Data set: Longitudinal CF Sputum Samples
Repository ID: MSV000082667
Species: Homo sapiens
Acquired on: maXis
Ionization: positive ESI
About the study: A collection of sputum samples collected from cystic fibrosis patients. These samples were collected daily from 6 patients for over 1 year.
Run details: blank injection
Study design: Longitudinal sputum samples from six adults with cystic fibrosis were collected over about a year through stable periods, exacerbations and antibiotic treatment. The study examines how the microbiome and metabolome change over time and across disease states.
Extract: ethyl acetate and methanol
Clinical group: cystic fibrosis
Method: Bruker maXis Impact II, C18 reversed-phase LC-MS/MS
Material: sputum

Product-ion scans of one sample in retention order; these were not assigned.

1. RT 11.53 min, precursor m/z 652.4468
#m/z,RA
495.2636,100
551.3256,73
496.2680,35
607.3932,27
552.3289,24
439.1982,23
608.3961,19
553.3259,9
383.1549,8
181.0835,6
237.1122,6
327.0804,6
324.3106,6
403.2827,5
433.1633,5
551.5626,5
240.1340,5
337.1655,5

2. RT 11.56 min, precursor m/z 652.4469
#m/z,RA
495.2641,100
551.3251,35
496.2681,32
552.3263,26
607.3865,20
439.2027,19
608.3883,15
383.1376,9
440.2129,8
497.2741,5
384.1404,5
553.3293,5
99.0438,3
652.4512,3
197.1125,3
607.6306,3
593.3632,3
551.3885,3

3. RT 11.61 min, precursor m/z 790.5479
#m/z,RA
184.0747,100
605.5624,46
341.1539,10
606.5549,10
335.2641,9
181.1078,9
605.4866,9
508.2781,8
248.1807,8
506.2947,8
788.6106,8
123.0785,7
279.2435,7
104.1069,7
185.9948,7
471.2162,7
446.3425,7
185.1028,6

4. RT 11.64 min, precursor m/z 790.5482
#m/z,RA
184.0743,100
605.5517,56
606.5633,27
788.6118,21
603.5331,19
184.0486,10
185.0746,9
651.5294,9
266.1048,9
305.1367,9
604.5434,9
217.1045,9
111.1155,9
176.7937,9
329.2541,8
193.0846,8
441.2362,8
341.3009,8

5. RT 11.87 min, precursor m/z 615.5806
#m/z,RA
615.5807,100
459.2957,15
179.0713,13
325.1285,12
255.1196,11
259.1677,9
283.2621,9
313.1541,8
123.0463,8
297.1670,7
529.2592,7
499.2462,7
559.4822,7
283.1116,7
237.1167,7
569.4670,7
196.0707,6
369.2171,6

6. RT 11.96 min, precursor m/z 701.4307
#m/z,RA
645.3686,100
646.3698,47
563.5375,17
339.2875,10
647.3654,10
184.0785,10
299.0634,8
360.0338,7
625.4019,6
624.3764,6
512.2726,6
646.4980,5
149.0547,5
211.0893,5
371.1309,5
222.1571,5
303.1909,4
569.3170,4

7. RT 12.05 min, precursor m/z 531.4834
#m/z,RA
531.4867,100
283.2637,12
255.1102,9
151.0576,9
143.0714,9
529.4517,8
263.1661,8
164.0081,8
287.0835,7
215.1449,7
251.1612,7
445.1500,7
339.1366,6
373.0853,6
489.3361,6
264.1351,6
316.1249,6
252.1358,6

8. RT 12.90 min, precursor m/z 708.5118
#m/z,RA
607.3906,100
663.4536,82
551.3293,62
495.2655,48
608.3929,38
664.4572,35
609.3887,21
552.3263,15
552.3495,15
439.2050,12
496.2662,10
553.3461,9
107.0912,8
706.4284,8
564.5434,7
409.2433,6
149.1508,6
313.1976,5

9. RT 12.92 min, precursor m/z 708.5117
#m/z,RA
551.3282,100
607.3907,95
663.4534,73
495.2642,71
552.3338,33
608.3922,27
664.4562,24
496.2706,19
609.3920,15
439.2013,7
553.3331,7
665.4594,5
153.0543,5
666.4610,4
608.5022,3
187.1001,3
204.1261,2
496.3739,2

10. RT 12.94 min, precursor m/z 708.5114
#m/z,RA
607.3906,100
551.3271,93
663.4536,78
495.2663,62
608.3940,39
552.3315,35
664.4576,35
496.2697,15
665.4603,8
439.2065,8
609.3987,7
553.3328,7
497.2761,4
708.5053,3
440.2089,2

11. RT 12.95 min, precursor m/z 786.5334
#m/z,RA
124.0885,100
125.0854,24
122.0972,17
123.0975,14
551.3274,9
663.4501,9
184.0737,7
608.4102,6
603.5231,6
339.2937,6
127.0883,5
745.4933,4
340.3002,4
607.3979,4
126.0735,4
609.3941,3
641.6166,3
135.1274,2

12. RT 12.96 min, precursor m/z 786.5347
#m/z,RA
124.0892,100
125.0852,29
184.0737,13
123.0931,12
122.0966,11
663.4517,8
607.3943,6
339.2873,6
551.3211,5
605.5639,5
123.0568,4
603.5363,4
208.0012,3
664.4468,3
608.3918,3
609.3968,2
126.0868,2
165.0523,2
